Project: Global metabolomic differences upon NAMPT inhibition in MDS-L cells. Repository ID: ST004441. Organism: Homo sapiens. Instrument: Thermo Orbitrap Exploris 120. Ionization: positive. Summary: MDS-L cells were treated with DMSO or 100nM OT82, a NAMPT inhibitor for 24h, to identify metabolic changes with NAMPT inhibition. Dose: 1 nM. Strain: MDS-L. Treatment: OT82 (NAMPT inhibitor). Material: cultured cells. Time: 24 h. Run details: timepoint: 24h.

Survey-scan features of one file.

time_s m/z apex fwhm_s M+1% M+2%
140 440.243 4.0e4 2 - -
140 475.324 3.4e4 2 - -
140 159.969 9.3e4 3 - -
140 426.343 6.1e4 2 - -
140 431.298 5.3e4 2 - -
140 194.154 4.7e4 3 - -
140 209.154 1.7e5 2 11 -
140 387.272 9.7e4 2 24 -
140 382.316 6.2e4 2 - -
141 343.246 1.4e5 1 20 -
141 338.290 6.8e4 2 - -
141 391.165 6.0e4 1 - -
141 243.136 4.2e4 2 - -
141 321.263 3.6e4 1 - -
141 284.331 2.3e5 7 17 -
141 299.219 1.8e5 1 15 -
141 277.237 5.1e4 1 - -
141 90.008 3.3e4 1 - -
141 322.295 3.0e4 2 - -
141 267.172 3.0e5 2 13 -
141 99.055 2.9e5 2 - -
141 289.154 9.3e4 2 - -
141 123.079 8.2e4 2 - -
141 312.230 7.5e4 2 - -
141 241.177 7.2e4 2 - -
141 384.230 6.9e4 1 - -
141 219.195 6.3e4 1 - -
141 361.154 6.0e4 1 - -
141 294.264 4.4e4 2 - -
141 322.238 3.5e4 1 - -
141 339.172 3.4e4 1 - -
141 235.169 5.4e4 2 - -
142 204.138 3.9e4 1 - -
142 429.792 3.4e4 1 - -
142 427.314 3.2e4 1 - -
142 547.162 3.1e4 1 - -
142 83.061 3.8e5 1 - -
142 358.368 3.5e5 4 24 -
142 111.092 1.5e5 3 - -
142 153.113 9.0e4 4 - -
142 113.108 7.0e4 2 - -
142 167.129 5.4e4 3 - -
142 155.129 4.2e4 4 - -
142 151.098 3.5e4 2 - -
142 169.145 3.4e4 3 - -
142 342.337 1.3e5 5 28 -
143 330.264 3.4e5 2 18 -
143 358.295 2.1e5 3 23 -
143 388.212 1.5e5 2 17 -
143 163.075 9.1e4 2 - -
143 313.237 8.8e4 2 - -
143 343.154 5.3e4 2 - -
143 351.193 4.2e4 3 - -
143 709.515 3.6e4 5 - -
143 440.421 2.1e5 2 30 -
143 198.185 6.1e4 2 34 -
143 459.356 1.3e5 2 34 -
143 445.256 1.0e5 2 - -
143 437.374 4.9e4 2 37 -
143 468.332 3.8e4 1 - -
143 660.490 3.1e4 2 - -
144 444.309 4.6e5 1 23 -
144 702.214 1.3e5 4 71 55
144 383.204 1.3e5 2 22 -
144 730.246 7.5e4 3 51 38
144 159.969 6.1e4 2 - -
144 708.512 5.7e4 7 - -
144 406.280 4.6e4 1 - -
144 393.309 4.3e4 3 - -
144 532.385 4.2e4 1 - -
144 408.362 3.8e4 3 34 -
144 472.340 3.6e4 1 - -
144 469.293 3.3e4 3 - -
144 675.282 3.2e4 1 - -
144 707.169 1.5e5 4 64 50
144 493.314 6.4e4 1 - -
144 616.463 6.0e4 2 32 -
144 306.264 5.5e4 2 - -
144 221.154 5.3e4 1 - -
144 99.014 5.0e4 3 - -
144 488.358 4.0e4 1 - -
144 368.352 1.5e5 4 - -
144 449.287 8.7e4 1 - -
144 405.261 1.2e5 2 23 -
144 572.437 7.5e4 2 28 -
144 356.280 6.5e4 2 - -
144 200.201 5.0e4 2 - -
144 400.306 4.5e4 1 - -
144 577.393 3.3e4 2 - -
145 361.235 1.2e5 2 - -
145 309.326 8.9e4 3 21 -
145 685.436 5.3e4 16 - -
145 384.311 5.1e4 1 - -
145 250.178 3.8e4 10 - -
145 723.143 3.5e4 4 59 -
145 349.272 3.4e4 1 - -
145 528.411 1.2e5 2 - -
145 349.236 8.4e4 4 - -
145 405.168 7.6e4 1 - -
145 533.367 5.7e4 2 - -
